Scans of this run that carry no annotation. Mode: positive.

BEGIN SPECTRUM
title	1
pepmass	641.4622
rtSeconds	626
85.0657; 8.80
99.0808; 5.34
109.1007; 8.59
127.1114; 100.00
145.1004; 17.18
157.0944; 7.12
171.1046; 6.49
173.1255; 9.00
185.1536; 5.76
187.1495; 5.65
189.0903; 5.44
201.1630; 5.24
219.1352; 33.30
220.1340; 7.75
269.2220; 13.61
273.2244; 35.91
283.2103; 11.94
285.2267; 5.65
287.2318; 17.59
299.1919; 5.13
301.2156; 36.96
302.2230; 9.42
305.2422; 9.32
305.2832; 7.23
319.2241; 11.83
321.2424; 7.23
324.2491; 6.60
325.1739; 5.13
605.4579; 5.34
END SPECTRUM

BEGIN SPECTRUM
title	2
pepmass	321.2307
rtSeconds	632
69.0685; 10.14
81.0694; 27.78
85.0670; 12.89
91.0536; 14.78
93.0704; 17.15
95.0861; 39.23
97.0992; 15.36
99.0793; 10.33
105.0712; 34.79
107.0874; 12.79
109.1002; 23.99
119.0876; 12.13
121.0647; 100.00
131.0854; 31.67
133.0617; 9.00
133.0970; 15.16
135.0791; 11.47
143.0845; 10.71
145.0987; 35.08
147.0807; 13.65
147.1153; 11.09
157.0995; 14.32
158.1037; 9.00
159.0795; 14.32
159.1165; 17.72
161.0965; 12.79
169.1047; 11.76
171.1161; 11.94
173.0980; 10.80
173.1281; 16.11
175.1173; 9.10
183.1164; 9.29
199.1420; 20.85
201.1265; 11.94
267.2090; 20.00
285.2198; 22.46
END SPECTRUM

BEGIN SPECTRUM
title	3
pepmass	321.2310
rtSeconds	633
69.0700; 11.94
81.0695; 20.56
91.0548; 7.94
93.0700; 8.39
95.0844; 24.16
99.0797; 5.40
105.0698; 20.32
107.0826; 5.63
109.0974; 7.60
119.0851; 14.36
121.0649; 100.00
122.0693; 7.38
123.1172; 8.05
131.0844; 13.12
133.0981; 11.71
135.0784; 7.54
135.1119; 9.06
143.0886; 10.19
145.0607; 9.01
145.1046; 9.34
147.0779; 10.42
147.1140; 12.27
157.0994; 12.67
159.0800; 8.33
159.1165; 12.33
161.0966; 14.87
169.0960; 5.58
173.1350; 9.23
175.1120; 6.25
197.1323; 6.08
201.1298; 7.66
211.1470; 6.14
229.1557; 6.93
239.1790; 6.30
267.2103; 9.63
285.2200; 16.21
END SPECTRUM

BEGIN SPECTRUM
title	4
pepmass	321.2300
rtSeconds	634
69.0681; 4.79
77.0412; 3.22
79.0533; 2.99
81.0695; 16.00
83.0852; 3.04
85.0634; 6.10
91.0534; 4.40
93.0690; 4.09
95.0873; 11.42
105.0695; 7.73
107.0856; 4.03
109.0986; 7.18
119.0869; 4.45
121.0645; 100.00
122.0678; 8.67
123.1163; 2.80
131.0862; 7.26
133.1015; 5.11
135.0823; 3.09
137.1422; 3.59
145.0638; 6.57
145.1006; 8.46
146.1076; 2.70
147.0821; 9.22
159.1168; 5.94
161.0955; 12.76
171.1172; 3.17
173.1013; 3.35
173.1304; 4.77
175.1128; 3.30
185.1289; 3.38
197.1326; 4.27
199.1407; 2.85
201.1244; 5.26
227.1803; 2.99
285.2166; 3.20
END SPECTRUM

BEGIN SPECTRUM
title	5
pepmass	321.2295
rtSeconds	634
67.0535; 3.70
69.0678; 4.74
81.0703; 13.40
85.0648; 6.22
91.0539; 4.77
93.0688; 7.62
95.0851; 12.19
97.0986; 2.90
105.0693; 10.99
107.0849; 4.45
109.0986; 5.44
119.0860; 3.89
121.0649; 100.00
122.0692; 6.97
131.0849; 8.71
133.0649; 2.42
135.0825; 4.62
143.0891; 2.88
145.0663; 4.86
145.0992; 10.38
147.0792; 9.92
147.1174; 2.28
155.0967; 2.25
157.0992; 3.60
159.0830; 6.32
161.0958; 10.77
171.1178; 3.29
173.1035; 3.02
187.1163; 2.78
187.1531; 2.71
197.1325; 2.76
199.1446; 3.34
201.1254; 3.75
215.1766; 2.42
267.2455; 2.28
285.2183; 5.30
END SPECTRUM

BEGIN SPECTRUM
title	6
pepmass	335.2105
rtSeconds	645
69.0681; 9.23
81.0694; 24.15
85.0943; 6.54
91.0567; 10.19
93.0704; 6.65
95.0872; 11.69
105.0731; 7.62
107.0838; 7.08
109.1014; 10.30
121.0638; 23.50
131.0827; 6.65
135.0790; 12.99
135.1150; 12.02
145.0977; 13.84
147.0790; 100.00
148.0867; 16.63
159.1149; 11.91
161.0944; 14.05
173.0931; 8.48
173.1368; 8.15
177.1039; 11.59
183.1206; 10.73
185.1340; 7.94
187.1081; 6.54
197.1341; 7.29
201.1225; 12.77
201.1667; 10.84
211.1533; 7.19
215.1800; 9.55
243.2076; 8.91
245.1901; 6.54
253.1930; 15.23
261.2126; 7.40
271.1955; 9.66
289.2065; 7.62
301.2220; 7.08
END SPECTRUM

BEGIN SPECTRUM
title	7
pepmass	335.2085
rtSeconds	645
67.0536; 6.74
81.0714; 9.40
91.0558; 3.95
93.0754; 4.99
95.0853; 10.82
105.0698; 4.54
119.0856; 6.61
121.0660; 22.29
122.0720; 4.47
131.0827; 4.47
133.0646; 4.41
135.1134; 4.73
145.1018; 10.44
147.0802; 100.00
147.1772; 3.89
148.0816; 16.53
149.0937; 5.77
157.1029; 5.77
161.0951; 8.36
161.1358; 7.90
171.1168; 4.28
173.1309; 4.47
175.1186; 7.13
183.1164; 4.34
185.1299; 6.48
187.1105; 6.61
188.1244; 4.28
189.1297; 6.35
197.1282; 5.44
200.1346; 3.95
215.1448; 3.89
243.1739; 4.21
253.1978; 8.81
271.2046; 11.34
289.2192; 12.83
301.2205; 6.29
END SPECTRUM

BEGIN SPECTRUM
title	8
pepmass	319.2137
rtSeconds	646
67.0532; 12.10
69.0686; 19.10
81.0701; 47.73
83.0860; 8.53
85.0658; 28.22
91.0557; 7.87
95.0878; 18.91
99.0783; 11.43
105.0702; 100.00
106.0760; 8.72
107.0843; 11.63
109.1010; 47.19
119.0839; 24.26
121.0622; 10.24
127.1128; 26.05
131.0851; 73.44
133.1013; 17.77
135.1145; 8.59
137.1313; 15.47
143.0851; 22.34
145.1000; 50.83
147.0798; 18.64
147.1163; 10.84
149.1353; 10.05
157.1012; 17.71
159.1169; 25.59
161.0942; 11.04
171.1135; 7.67
173.1310; 19.49
175.1489; 12.89
185.1369; 17.05
199.1479; 23.86
201.1240; 7.93
255.2082; 8.46
273.2236; 13.09
283.2068; 14.40
END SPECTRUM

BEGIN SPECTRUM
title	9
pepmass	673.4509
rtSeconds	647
81.0684; 3.15
85.0671; 2.01
99.0806; 5.75
105.0730; 2.54
109.1023; 8.48
127.1117; 100.00
128.1155; 8.97
131.0844; 3.00
137.1328; 2.43
145.1018; 3.85
159.1260; 2.32
253.1869; 2.25
255.2094; 10.52
273.2208; 47.22
274.2240; 11.59
283.2044; 12.07
299.2017; 5.21
301.2153; 70.85
302.2226; 14.43
303.2217; 3.08
317.2126; 9.80
318.2175; 3.79
319.2271; 35.23
320.2292; 9.62
321.2193; 2.12
335.2229; 14.34
336.2265; 5.60
591.4389; 3.23
601.4156; 2.27
619.4442; 2.62
637.4619; 3.16
END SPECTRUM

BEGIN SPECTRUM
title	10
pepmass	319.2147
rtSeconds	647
67.0545; 9.69
69.0687; 11.19
81.0695; 45.78
82.0716; 7.00
83.0860; 5.64
85.0648; 30.30
93.0682; 11.02
95.0855; 30.15
99.0791; 10.72
105.0705; 100.00
106.0732; 7.89
107.0844; 6.56
109.1005; 39.62
119.0856; 20.83
123.1152; 7.11
127.1142; 13.66
131.0862; 76.90
132.0904; 7.47
133.1004; 12.44
137.1327; 15.14
143.0861; 23.44
145.1022; 34.72
147.0831; 9.78
147.1169; 9.50
157.1002; 17.66
159.1144; 15.33
161.0943; 5.72
171.1195; 7.67
173.0957; 6.70
173.1300; 15.75
183.1167; 5.08
185.1355; 10.30
199.1517; 10.52
255.2081; 9.36
273.2261; 24.55
283.2029; 6.50
END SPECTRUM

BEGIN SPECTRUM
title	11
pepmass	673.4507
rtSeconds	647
81.0697; 2.01
99.0811; 5.61
109.1014; 9.01
127.1119; 100.00
128.1155; 7.78
131.0869; 2.21
145.1019; 4.92
255.2112; 9.14
273.2215; 42.80
274.2245; 7.55
283.2037; 8.29
299.2009; 2.44
301.2159; 75.34
302.2206; 14.86
317.2100; 5.07
319.2268; 37.11
320.2303; 6.45
335.2222; 7.39
336.2254; 2.59
619.4246; 2.63
637.4494; 2.39
END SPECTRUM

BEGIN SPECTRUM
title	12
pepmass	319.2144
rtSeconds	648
67.0550; 6.55
69.0697; 10.57
79.0536; 5.55
81.0697; 37.70
83.0856; 5.12
85.0645; 27.71
91.0541; 6.71
93.0708; 8.00
95.0847; 24.46
99.0797; 11.01
105.0695; 100.00
106.0734; 8.76
107.0861; 9.86
109.1015; 44.82
119.0850; 22.66
123.1163; 6.07
127.1112; 18.42
131.0853; 73.83
132.0879; 9.08
133.1009; 12.66
137.1324; 16.42
143.0869; 19.27
145.1010; 39.60
147.0806; 11.31
147.1173; 7.62
157.1010; 18.91
159.1170; 13.85
171.1195; 7.59
173.0976; 5.89
173.1355; 12.15
175.1476; 9.59
185.1318; 12.81
199.1478; 10.21
255.2102; 9.32
273.2216; 23.47
283.2052; 8.44
END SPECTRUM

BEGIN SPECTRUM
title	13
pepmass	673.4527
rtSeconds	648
81.0698; 2.53
99.0809; 5.59
109.1012; 7.36
127.1118; 100.00
128.1147; 7.24
145.1014; 4.65
255.2121; 8.64
273.2213; 46.68
274.2242; 8.16
283.2055; 9.11
301.2161; 75.54
302.2204; 15.34
317.2110; 3.41
319.2266; 33.20
320.2286; 7.96
335.2219; 4.03
573.4265; 2.55
619.4337; 2.17
637.4455; 2.52
END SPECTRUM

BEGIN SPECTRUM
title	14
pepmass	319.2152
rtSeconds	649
67.0545; 14.01
69.0698; 11.37
79.0542; 5.77
81.0703; 41.82
83.0845; 7.60
85.0650; 29.79
93.0704; 12.30
95.0853; 30.30
99.0802; 10.32
105.0703; 100.00
106.0742; 10.46
107.0844; 7.28
109.1017; 45.80
119.0850; 24.88
121.1032; 6.70
123.1160; 9.56
127.1112; 21.63
131.0851; 76.12
132.0887; 10.38
133.1014; 17.98
137.1347; 21.41
143.0844; 24.83
145.1010; 40.04
147.0787; 9.43
147.1136; 6.33
157.0988; 24.29
159.1174; 19.53
161.1312; 5.82
171.1172; 10.12
173.1311; 14.10
175.1483; 7.48
185.1317; 14.33
199.1458; 12.79
255.2128; 7.28
273.2184; 25.00
283.2076; 8.96
END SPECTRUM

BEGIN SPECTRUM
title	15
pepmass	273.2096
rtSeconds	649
69.0676; 2.67
81.0692; 12.37
85.0629; 2.31
95.0830; 4.35
97.1131; 2.17
103.0572; 2.54
105.0706; 100.00
106.0739; 8.29
119.0849; 3.22
131.0860; 13.10
132.0922; 3.53
133.1021; 6.62
135.1391; 2.67
143.0856; 4.76
145.0998; 12.32
146.1013; 5.39
147.1139; 2.85
157.0986; 4.08
159.1181; 5.30
175.1491; 3.71
185.1318; 3.40
END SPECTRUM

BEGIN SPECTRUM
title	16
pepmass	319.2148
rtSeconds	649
67.0542; 6.94
69.0703; 13.54
81.0695; 39.87
83.0838; 6.53
85.0646; 31.98
93.0685; 5.60
95.0855; 25.34
99.0796; 13.71
105.0699; 100.00
106.0735; 9.00
107.0847; 6.46
109.1008; 42.41
119.0861; 21.78
123.1167; 6.12
127.1116; 17.94
131.0862; 73.10
132.0890; 8.26
133.0996; 13.49
137.1314; 13.18
143.0857; 25.95
145.1013; 34.20
146.1063; 6.16
147.0803; 8.09
147.1171; 8.51
157.1000; 17.44
159.1164; 16.48
171.1168; 8.09
173.1319; 13.89
175.1094; 5.14
175.1450; 7.42
185.1312; 13.07
199.1491; 11.48
255.2100; 7.15
273.2204; 20.08
274.2240; 5.83
283.2072; 8.30
END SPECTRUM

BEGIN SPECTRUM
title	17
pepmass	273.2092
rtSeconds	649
77.0420; 3.14
81.0690; 3.43
91.0548; 2.38
95.0857; 5.08
97.1041; 2.38
105.0692; 100.00
106.0733; 12.01
107.0842; 6.29
119.0850; 4.31
129.0682; 2.10
130.0737; 2.06
131.0843; 17.13
133.1143; 2.70
135.1184; 2.90
143.0881; 2.86
145.1021; 11.44
146.1081; 2.30
147.1189; 5.20
159.1144; 4.84
185.1235; 2.26
199.1479; 4.15
END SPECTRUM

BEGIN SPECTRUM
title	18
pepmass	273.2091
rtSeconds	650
67.0541; 2.68
69.0688; 2.00
79.0525; 3.28
81.0708; 6.84
95.0836; 8.40
97.1049; 2.12
105.0694; 100.00
106.0724; 6.72
119.0868; 3.00
130.0749; 2.40
131.0863; 13.00
133.1027; 3.40
136.1218; 2.48
145.1018; 13.53
147.1184; 5.64
157.1072; 2.20
159.1153; 7.84
171.1167; 2.36
175.1480; 6.40
199.1512; 3.64
END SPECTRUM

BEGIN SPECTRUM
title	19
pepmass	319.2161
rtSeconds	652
67.0536; 9.92
69.0695; 11.74
81.0695; 52.05
85.0651; 31.71
93.0713; 7.18
95.0859; 22.11
97.1010; 6.72
99.0824; 6.55
105.0697; 100.00
106.0728; 10.94
107.0842; 5.61
109.0640; 5.76
109.1005; 48.56
119.0861; 26.15
123.1128; 7.35
127.1119; 21.26
131.0858; 70.07
132.0897; 9.69
133.1000; 13.04
135.1176; 5.63
137.1315; 16.08
143.0858; 24.99
145.1019; 36.04
147.0800; 7.07
147.1158; 8.67
157.1006; 15.84
159.1159; 17.93
171.1172; 10.88
173.1310; 15.34
175.1454; 8.08
185.1344; 9.59
199.1502; 11.70
255.2159; 9.12
273.2213; 25.42
283.2062; 7.50
301.2127; 7.57
END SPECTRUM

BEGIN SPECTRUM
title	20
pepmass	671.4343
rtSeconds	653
99.0800; 6.70
109.1025; 10.03
127.1119; 100.00
128.1140; 5.34
137.1328; 3.04
143.0827; 2.18
145.1044; 2.53
255.2136; 7.94
271.2100; 3.44
273.2206; 50.20
274.2289; 4.69
283.2080; 11.24
289.2157; 7.77
299.1994; 2.53
301.2168; 74.46
302.2203; 8.18
317.2121; 17.25
318.2112; 3.48
319.2271; 36.47
320.2338; 4.21
335.2221; 46.46
336.2243; 9.01
337.2328; 2.05
337.2626; 2.90
591.4353; 2.66
601.4271; 2.46
609.4498; 2.37
619.4507; 2.20
637.4423; 3.45
END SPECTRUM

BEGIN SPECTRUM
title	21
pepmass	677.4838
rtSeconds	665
127.1108; 8.53
159.1499; 6.61
257.2222; 10.98
275.2378; 43.70
276.2410; 10.66
285.2330; 5.55
286.2449; 5.97
293.2490; 24.19
294.2479; 19.51
303.2327; 28.78
319.2123; 6.29
321.2398; 100.00
322.2500; 21.96
322.2984; 16.42
329.1667; 6.71
337.2373; 7.68
339.2477; 49.68
340.2638; 20.04
641.4451; 5.33
642.4932; 6.82
END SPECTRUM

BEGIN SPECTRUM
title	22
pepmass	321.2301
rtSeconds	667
67.0535; 26.37
69.0677; 27.44
81.0697; 65.04
91.0538; 53.17
93.0704; 33.37
95.0864; 48.93
105.0699; 62.26
107.0848; 45.36
109.1003; 44.02
117.0710; 24.76
119.0860; 37.67
121.0998; 27.56
131.0860; 80.47
133.1014; 70.51
143.0847; 39.72
145.1016; 100.00
147.1162; 38.65
157.0995; 31.32
159.0781; 24.76
159.1164; 66.16
161.1300; 20.67
169.1028; 22.34
171.1174; 26.90
173.0965; 24.65
173.1330; 46.51
183.1170; 33.47
185.1318; 29.44
187.1487; 21.31
197.1338; 38.48
199.1470; 26.90
201.1625; 25.88
211.1494; 34.23
239.1813; 20.29
257.2258; 33.96
267.2083; 43.38
285.2188; 45.75
END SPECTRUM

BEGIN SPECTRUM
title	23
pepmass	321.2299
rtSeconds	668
69.0691; 24.12
81.0699; 48.02
91.0546; 47.34
93.0695; 44.68
95.0861; 55.71
105.0699; 59.57
107.0846; 37.33
109.1027; 24.24
117.0697; 33.28
119.0860; 48.19
121.1021; 24.55
131.0850; 81.59
133.0999; 47.27
135.1169; 19.12
143.0855; 28.17
145.1003; 100.00
147.1174; 29.42
155.0846; 29.83
157.1002; 31.54
159.1154; 52.73
161.1319; 21.90
169.1022; 24.05
171.1166; 23.79
173.0972; 23.72
173.1319; 45.12
183.1162; 30.71
185.1313; 30.03
187.1484; 22.27
197.1307; 30.44
199.1492; 21.39
201.1271; 24.80
201.1629; 29.05
211.1485; 35.74
257.2233; 25.34
267.2103; 41.99
285.2206; 48.63
END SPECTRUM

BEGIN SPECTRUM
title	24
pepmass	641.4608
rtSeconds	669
219.1367; 2.25
245.1891; 2.54
267.2129; 3.29
285.2197; 15.41
286.2248; 3.13
303.2304; 22.61
304.2355; 4.43
321.2422; 100.00
322.2445; 19.49
323.2469; 2.08
END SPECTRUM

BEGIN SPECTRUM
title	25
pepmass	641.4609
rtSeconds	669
219.1395; 2.12
245.1898; 2.10
267.2083; 4.24
285.2203; 14.20
286.2244; 2.39
303.2322; 20.90
304.2353; 4.11
321.2418; 100.00
322.2450; 21.20
END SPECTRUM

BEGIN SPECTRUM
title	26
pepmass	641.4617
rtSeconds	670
219.1376; 2.36
245.1877; 2.02
267.2102; 2.89
285.2202; 13.68
286.2231; 2.53
303.2321; 20.48
304.2336; 4.65
321.2415; 100.00
322.2455; 18.85
END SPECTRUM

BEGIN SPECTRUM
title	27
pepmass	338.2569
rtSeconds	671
81.0690; 28.61
93.0712; 19.18
95.0847; 23.51
105.0721; 18.47
109.1045; 16.04
119.0873; 16.82
121.0985; 19.49
131.0883; 26.66
133.1003; 40.26
135.1163; 17.21
143.0865; 16.91
145.1013; 56.74
147.1168; 18.24
159.0822; 16.50
159.1172; 35.52
163.1446; 14.70
171.1189; 20.29
173.1333; 23.11
183.1190; 15.95
185.1305; 21.94
187.1492; 18.16
191.1422; 15.72
197.1331; 27.37
199.1444; 15.17
201.1294; 27.51
201.1638; 19.89
211.1497; 37.89
215.1413; 14.23
219.1384; 27.59
227.1750; 23.58
229.1560; 16.66
257.2290; 27.05
267.2111; 60.30
285.2229; 100.00
286.2248; 18.79
303.2352; 51.95
END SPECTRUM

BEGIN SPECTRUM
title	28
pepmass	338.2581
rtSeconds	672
81.0691; 44.14
91.0543; 23.01
93.0683; 28.66
95.0857; 37.89
105.0700; 27.20
107.0877; 29.86
109.1017; 22.33
119.0873; 30.79
121.1014; 19.42
131.0859; 50.98
133.1025; 34.13
135.1156; 22.50
143.0861; 18.48
145.0994; 49.44
147.1184; 17.97
159.0801; 18.91
159.1157; 37.30
161.1321; 23.78
173.0956; 19.08
173.1312; 33.79
175.1487; 23.10
183.1172; 18.31
185.1311; 20.70
187.1441; 28.49
197.1343; 19.08
201.1282; 27.03
201.1599; 25.76
211.1484; 23.69
219.1375; 32.59
229.1552; 30.79
239.1761; 26.86
257.2263; 27.64
267.2110; 49.27
285.2222; 100.00
286.2281; 21.13
303.2319; 50.63
END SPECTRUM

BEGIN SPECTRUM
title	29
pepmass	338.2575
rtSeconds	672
81.0697; 40.16
91.0545; 22.24
93.0718; 29.15
95.0850; 53.37
105.0706; 26.25
107.0842; 30.81
109.1022; 28.37
117.0701; 19.24
119.0851; 27.25
121.1002; 28.47
131.0866; 40.48
133.1020; 23.91
135.1180; 20.02
145.1017; 63.87
147.1132; 22.69
149.1292; 19.69
159.1173; 42.26
173.0949; 24.69
173.1312; 42.38
175.1446; 19.02
183.1208; 24.80
185.1327; 23.91
187.1490; 20.13
197.1332; 36.38
199.1447; 25.81
201.1266; 41.16
201.1612; 36.25
211.1460; 36.72
219.1386; 20.36
225.1619; 21.58
239.1769; 26.25
257.2231; 48.39
267.2093; 73.54
285.2200; 100.00
286.2293; 26.93
303.2295; 64.16
END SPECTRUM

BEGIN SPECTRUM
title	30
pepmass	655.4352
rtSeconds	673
175.0677; 4.07
189.1166; 3.55
219.1489; 3.68
245.1807; 4.40
259.1788; 4.07
267.2237; 4.93
285.2177; 15.37
299.2001; 8.73
303.2335; 12.28
304.2372; 6.17
317.1985; 3.22
320.2224; 3.22
321.2430; 100.00
322.2438; 24.04
322.3487; 3.55
323.2392; 6.11
333.2276; 3.61
335.2253; 8.27
337.2336; 3.68
337.2914; 3.28
338.2774; 5.71
417.3596; 3.55
END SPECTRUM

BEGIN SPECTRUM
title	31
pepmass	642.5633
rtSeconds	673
245.1884; 2.31
267.2127; 3.01
285.2217; 13.28
286.2240; 3.67
303.2303; 20.18
304.2346; 4.21
321.2419; 100.00
322.2471; 18.26
323.2480; 2.89
END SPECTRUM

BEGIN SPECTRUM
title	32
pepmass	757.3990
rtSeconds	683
191.1185; 2.54
247.1321; 4.45
273.1443; 7.39
283.1666; 2.59
284.1717; 3.08
301.1823; 10.27
302.1774; 4.99
302.2238; 5.92
311.1754; 5.53
312.1628; 3.18
315.1842; 2.74
329.1754; 43.85
330.1840; 10.22
330.2609; 3.38
343.1982; 11.84
343.2820; 2.59
344.1897; 5.97
347.1852; 10.47
348.1747; 3.92
359.1853; 2.89
361.1995; 100.00
362.2111; 20.64
363.2283; 4.60
379.2089; 3.23
579.3057; 2.49
END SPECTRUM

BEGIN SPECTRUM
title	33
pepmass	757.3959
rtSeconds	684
273.1572; 6.67
283.1734; 4.59
301.1805; 7.40
302.1783; 3.36
311.1610; 5.34
312.1627; 3.01
315.2073; 4.71
329.1748; 37.11
330.1754; 6.57
343.1884; 15.27
344.2013; 4.79
345.1924; 2.21
347.1870; 8.87
361.2003; 100.00
362.2060; 26.15
363.2121; 4.19
379.2070; 2.61
END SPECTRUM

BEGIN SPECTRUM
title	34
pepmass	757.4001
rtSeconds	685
139.0742; 2.18
145.1039; 2.01
273.1482; 4.96
301.1793; 7.78
302.1792; 2.32
311.1670; 5.46
315.1985; 2.17
329.1753; 40.06
330.1743; 7.20
343.1899; 16.31
344.1922; 2.18
347.1897; 9.31
348.1832; 2.63
361.2008; 100.00
362.2031; 22.16
363.1987; 2.95
379.2082; 3.58
END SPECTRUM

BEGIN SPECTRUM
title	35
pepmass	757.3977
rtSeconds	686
247.1288; 2.25
273.1536; 3.20
283.1660; 4.64
301.1777; 11.57
311.1650; 7.99
312.1682; 2.56
315.1929; 3.33
329.1734; 40.23
330.1756; 9.16
343.1906; 20.92
344.1931; 2.93
345.1660; 2.76
347.1862; 10.14
361.2003; 100.00
362.2057; 22.68
363.2199; 3.14
377.1972; 2.41
379.2112; 3.16
END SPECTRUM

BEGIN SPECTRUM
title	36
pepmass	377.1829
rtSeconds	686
81.0673; 12.01
95.0508; 8.39
117.0707; 9.31
121.0733; 6.32
131.0838; 15.22
133.0994; 9.52
137.0647; 6.42
139.0756; 8.39
145.1052; 9.01
159.1186; 10.25
161.0508; 6.62
175.0731; 12.11
177.0935; 8.49
195.1108; 7.14
201.1326; 6.83
203.1061; 22.88
217.1217; 9.42
225.1220; 6.62
225.1611; 7.56
227.1744; 10.87
229.0767; 6.83
231.1004; 100.00
232.1052; 14.39
235.1591; 9.21
245.1248; 6.83
249.1160; 29.81
253.1574; 15.22
255.2045; 10.66
263.1307; 13.66
271.1659; 39.97
281.1568; 28.05
282.1613; 6.62
299.1649; 24.84
300.1575; 8.18
327.1552; 11.08
345.1595; 16.87
END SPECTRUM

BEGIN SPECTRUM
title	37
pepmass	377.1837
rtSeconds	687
95.0500; 11.55
95.0850; 5.98
105.0748; 5.58
107.0918; 6.71
117.0703; 11.35
131.0841; 13.15
159.1175; 14.21
171.1147; 6.24
175.0739; 8.50
177.0909; 8.70
183.1134; 7.24
185.1002; 5.71
203.1064; 43.16
217.1226; 15.41
221.0795; 8.30
225.1679; 7.37
227.1779; 5.58
229.1158; 6.37
231.1024; 100.00
232.0999; 12.29
235.0993; 5.58
243.1672; 5.71
249.1145; 46.88
250.1147; 10.75
253.1588; 12.41
263.1242; 17.53
271.1695; 39.92
272.1730; 9.43
281.1554; 32.28
282.1660; 5.84
299.1635; 30.42
300.1642; 11.49
317.1706; 11.22
327.1575; 13.61
345.1750; 26.95
346.1721; 6.97
END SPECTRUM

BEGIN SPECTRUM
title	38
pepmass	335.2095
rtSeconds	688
81.0690; 48.66
91.0551; 19.51
93.0697; 29.76
95.0857; 48.02
105.0687; 42.63
107.0867; 38.48
117.0704; 71.09
119.0873; 57.81
131.0858; 100.00
133.1005; 33.69
135.1186; 21.51
143.0837; 22.74
145.1021; 47.34
159.1166; 60.30
169.1007; 32.37
171.1133; 27.69
173.1309; 27.05
175.0771; 29.15
183.1150; 43.26
185.1318; 37.30
187.1133; 33.62
187.1418; 35.01
189.0909; 23.13
197.1307; 57.52
201.1268; 28.44
201.1625; 21.90
211.1516; 20.43
213.1635; 22.60
215.1367; 32.84
225.1624; 34.69
229.1216; 19.35
243.1382; 24.29
243.2109; 27.98
253.1946; 81.20
271.2075; 61.13
299.2005; 66.46
END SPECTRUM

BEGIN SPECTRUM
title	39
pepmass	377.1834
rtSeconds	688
95.0473; 7.90
117.0701; 10.21
131.0857; 8.20
145.1024; 4.45
159.1159; 9.17
161.0605; 6.55
163.0786; 5.24
171.1171; 5.89
173.0979; 5.02
175.0731; 3.88
183.1162; 4.63
197.1337; 5.02
201.0908; 4.54
203.1070; 17.68
215.1134; 4.23
217.1212; 10.26
221.0825; 6.16
225.1648; 8.29
227.1847; 4.85
231.1033; 100.00
232.1065; 15.19
245.1131; 5.33
249.1129; 48.14
250.1103; 6.94
253.1612; 12.35
263.1286; 16.24
271.1679; 37.01
281.1505; 28.42
282.1668; 5.67
299.1625; 28.54
300.1610; 6.11
317.1778; 5.28
327.1634; 11.13
345.1787; 15.01
346.1690; 6.29
363.1893; 4.10
END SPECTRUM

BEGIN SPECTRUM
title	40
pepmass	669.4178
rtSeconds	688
233.1146; 2.14
241.1588; 2.12
259.1705; 8.98
271.2052; 4.23
299.2019; 14.62
300.1998; 2.71
317.2108; 33.47
318.2160; 6.35
335.2211; 100.00
336.2259; 19.32
337.2234; 2.91
END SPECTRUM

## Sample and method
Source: Eremophila incisa
Mass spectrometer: micrOTOF-Q II
Setting: eremean
Material: leaf extract
Phylogenetic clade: h12
Dataset: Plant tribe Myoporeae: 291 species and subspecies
